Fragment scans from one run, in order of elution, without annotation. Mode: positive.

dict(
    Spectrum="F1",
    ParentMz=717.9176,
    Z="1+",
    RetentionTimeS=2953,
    mzs=[524.6860,513.9620,429.8690,183.9360,566.8870,486.8640,428.8730,581.9530,471.8390,485.7501,88.0401,545.9221,538.8260,357.8690,387.7420,484.7230,517.8290,522.2050,480.6760,553.8221,525.9171,442.9850],
    intensities=[100,82,69,68,64,62,61,57,56,42,41,39,38,36,36,35,30,28,26,26,25,25]
)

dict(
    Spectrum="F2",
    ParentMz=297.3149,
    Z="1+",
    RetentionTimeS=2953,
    mzs=[226.9780,224.9530,54.9470,91.0190,226.0530,81.0470,73.0630,229.0580,282.9490,83.0250,85.0681,69.0021,111.1080,92.9510,120.9711,71.0650,97.1290,279.0851,125.1450,149.1380,74.9841,95.0790],
    intensities=[100,34,30,25,19,18,16,14,13,12,10,10,10,9,8,8,7,5,5,5,5,5]
)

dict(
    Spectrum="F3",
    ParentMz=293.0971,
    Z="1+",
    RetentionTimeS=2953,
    mzs=[101.1340,123.0810,148.9990,197.0731,56.9231,275.3450,251.1060,152.9491,163.0981,58.9340,237.0360,177.1081,81.0640,208.9830,133.1301,219.2420,135.0450,121.0580,274.9870,70.9250,181.0411,68.9310],
    intensities=[100,80,24,13,13,11,10,10,9,9,8,5,5,5,5,5,5,5,5,4,4,4]
)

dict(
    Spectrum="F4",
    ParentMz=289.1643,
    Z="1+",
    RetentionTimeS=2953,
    mzs=[99.0450,121.1220,56.9500,229.0331,69.0820,271.2250,87.9590,219.0420,54.9950,215.1090,106.9460,81.0001,243.0870,85.0130,164.9150,163.0451,151.1300,172.8881,137.0620,203.0821,232.8720,145.1070],
    intensities=[100,30,24,24,19,19,18,17,15,15,14,14,13,13,12,12,11,11,10,10,10,9]
)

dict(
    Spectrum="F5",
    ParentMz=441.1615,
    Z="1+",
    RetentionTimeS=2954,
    mzs=[87.9970,371.7250,99.0041,58.9970,102.0891,357.8661,353.0670,100.0411,399.8430,399.4260,59.9090,381.9531,117.0050,355.9500,233.1101,339.0950,403.6730,369.2700,385.7821,359.7890,174.9970,361.2910],
    intensities=[100,82,64,51,34,31,25,22,16,13,12,10,8,8,7,7,6,6,5,5,5,5]
)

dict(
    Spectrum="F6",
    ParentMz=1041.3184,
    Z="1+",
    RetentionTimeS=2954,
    mzs=[552.9730,384.8140,525.6830,468.9060,510.7200,511.0600,356.6910,584.9740,425.6670,510.0771,357.0310,264.1660,484.2660,427.6880,400.9460,440.8160,551.0721,441.7240,575.2330,494.8690,552.5720,758.4171],
    intensities=[100,55,30,27,23,23,18,17,12,12,11,10,9,8,8,8,8,7,7,7,7,7]
)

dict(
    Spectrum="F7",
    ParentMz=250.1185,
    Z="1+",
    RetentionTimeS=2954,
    mzs=[232.1510,100.9940,80.9621,57.0061,119.1320,88.0490,58.9090,161.1650,194.1900,99.0670,207.9220,180.0501,78.9700,176.1460,203.8950,162.1760,151.9151,222.1030,221.0070,177.1220,121.9280,215.0181],
    intensities=[100,48,44,41,35,32,27,25,18,18,16,16,15,15,13,12,12,9,9,9,9,8]
)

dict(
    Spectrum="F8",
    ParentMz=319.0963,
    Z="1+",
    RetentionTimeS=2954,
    mzs=[98.9750,120.9591,225.0891,258.9891,308.9901,105.1170,107.0390,114.1020,149.0310,241.0340,81.0890,85.0500,234.9961,161.0611,273.0290,89.0180,174.9961,68.9350,74.9590,217.2021,277.0531,135.0900],
    intensities=[100,69,32,21,20,16,15,14,14,11,11,11,11,11,10,10,10,10,8,8,8,8]
)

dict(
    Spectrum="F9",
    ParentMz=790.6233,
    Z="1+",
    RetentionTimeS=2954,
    mzs=[184.1201,185.0220,185.9840,86.1131,607.5400,111.0421,300.9531,121.0120,423.2830,480.9131,262.0760,146.9661,320.0211,283.3420,689.0740,187.2241,71.0160],
    intensities=[100,21,15,6,5,4,4,4,3,3,3,3,2,2,2,2,2]
)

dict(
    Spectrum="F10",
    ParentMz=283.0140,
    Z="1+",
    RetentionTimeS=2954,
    mzs=[142.0970,88.0181,54.9110],
    intensities=[100,36,10]
)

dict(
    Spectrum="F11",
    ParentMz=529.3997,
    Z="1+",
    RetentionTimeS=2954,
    mzs=[102.1360,103.0910,183.9740,104.0840,511.3500,86.0500,88.0271],
    intensities=[100,27,20,17,7,4,4]
)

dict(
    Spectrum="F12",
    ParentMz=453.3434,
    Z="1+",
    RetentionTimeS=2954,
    mzs=[435.3260,102.0820,210.0720,209.1280,417.4310,375.1470,336.0760,100.1180,85.9670,357.2070,356.1060,239.1320,228.0421,263.0050,436.1421,95.1300,57.0360,355.7250,335.1680,227.0801,229.1280,226.1520],
    intensities=[100,27,18,16,9,7,6,6,6,6,4,4,4,4,4,3,3,3,3,3,3,3]
)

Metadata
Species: Homo sapiens
Mass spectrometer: Orbitrap Eclipse
Material: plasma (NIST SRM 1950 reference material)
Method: MS/MS in quadrupole linear ion trap
Project: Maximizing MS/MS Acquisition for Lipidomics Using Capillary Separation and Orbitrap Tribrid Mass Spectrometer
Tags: lipidomics, nanoLC, tribrid instrument
MassIVE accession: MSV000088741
